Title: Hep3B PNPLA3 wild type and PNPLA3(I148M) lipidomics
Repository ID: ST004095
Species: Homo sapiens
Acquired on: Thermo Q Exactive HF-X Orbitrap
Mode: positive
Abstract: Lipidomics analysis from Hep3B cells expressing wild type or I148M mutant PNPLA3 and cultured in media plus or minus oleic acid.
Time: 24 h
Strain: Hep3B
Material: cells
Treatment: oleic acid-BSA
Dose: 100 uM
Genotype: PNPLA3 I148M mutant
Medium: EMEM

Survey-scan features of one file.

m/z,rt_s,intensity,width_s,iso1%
300.2016,49,7.4e5,14,-
202.1801,52,6.3e5,11,11
261.1308,53,8.7e6,8,10
280.0919,53,3.3e6,4,10
226.9514,53,3.0e6,4,-
305.1569,53,1.6e6,8,13
284.1064,53,1.0e6,5,-
277.1047,53,1.0e6,6,-
275.1464,54,2.3e6,6,12
245.0995,54,2.0e6,6,10
414.3366,54,1.5e6,9,29
245.1361,54,8.3e5,8,-
230.1176,54,7.5e5,9,-
231.1203,54,1.3e6,7,-
213.1097,54,1.0e6,6,-
257.0995,54,6.3e5,7,-
215.1254,55,7.5e6,7,10
239.1488,55,2.5e6,14,12
243.1202,55,8.9e5,5,-
201.1097,55,7.4e5,8,-
356.1853,55,6.8e5,7,-
259.1516,55,6.8e5,7,-
209.2012,56,5.5e6,6,16
244.1332,56,1.7e6,8,-
256.1754,56,1.5e6,14,7
271.1515,56,1.3e6,7,15
212.1492,56,7.7e5,14,-
398.3416,57,6.6e6,8,32
257.1359,57,5.9e6,6,11
225.1386,57,3.2e6,9,18
331.2089,57,2.9e6,6,14
233.0784,57,2.6e6,6,11
536.2431,57,1.5e6,8,37
642.2851,57,1.1e6,5,46
336.1592,57,8.1e5,11,36
235.1539,57,7.5e5,8,-
284.1181,57,7.3e5,8,-
252.1805,57,7.0e5,8,-
748.3265,57,6.2e5,9,54
315.1777,58,3.2e6,5,17
229.1410,58,3.0e6,5,11
251.1853,58,2.5e6,8,13
277.1281,58,2.4e6,8,13
267.1566,58,2.4e6,7,14
294.1546,58,1.9e6,7,-
315.0839,58,1.5e6,7,15
309.1670,58,1.2e6,7,19
254.1362,58,1.2e6,5,-
293.1957,58,8.1e5,8,-
309.2268,58,6.8e5,8,-
280.2118,58,6.6e5,9,-
207.1591,59,1.3e6,9,16
224.1856,59,9.1e5,8,-
310.2222,59,8.7e5,7,-
269.1358,59,8.1e5,7,-
261.1097,60,8.3e6,7,15
250.1778,61,6.7e5,8,-
322.1859,62,3.2e6,8,15
259.1229,62,9.7e5,9,-
251.1641,62,6.7e5,9,20
306.2902,62,6.5e5,11,19
346.2524,63,1.7e6,10,29
273.0908,63,8.0e5,7,24
228.1958,64,1.8e6,8,14
317.1358,64,7.7e5,10,21
239.1278,64,7.3e5,7,-
284.1855,64,6.5e5,7,-
357.9559,65,2.4e6,7,13
340.2116,65,7.6e5,8,16
318.1909,66,1.3e6,9,15
488.2997,67,1.7e6,10,32
338.2534,67,1.2e6,10,-
294.2274,67,7.7e5,9,-
322.2585,67,6.5e5,8,16
417.2174,68,1.8e6,10,17
514.3162,68,1.2e6,10,38
544.3631,68,7.7e5,10,46
299.1827,68,1.3e6,9,15
446.2533,68,9.4e5,10,28
473.2642,68,6.6e5,10,26
437.1932,69,7.0e6,10,27
474.2848,69,2.6e6,10,29
453.1671,70,5.4e6,10,26
488.2641,70,4.0e6,10,33
281.1382,70,2.2e6,10,18
249.2059,70,7.1e5,8,22
225.1960,71,3.9e6,8,14
274.2739,72,3.5e6,41,18
360.1802,72,3.2e6,8,22
332.1490,72,2.5e6,8,21
230.1903,72,2.1e6,5,19
331.2489,72,1.4e6,10,17
315.1222,72,1.2e6,9,18
353.0782,72,9.6e5,7,-
343.2952,73,2.0e6,9,23
313.3211,74,8.4e6,10,20
288.2895,74,3.0e6,10,19
240.2320,74,1.1e6,8,16
301.2848,76,1.3e6,7,23
243.0838,76,7.2e5,8,19
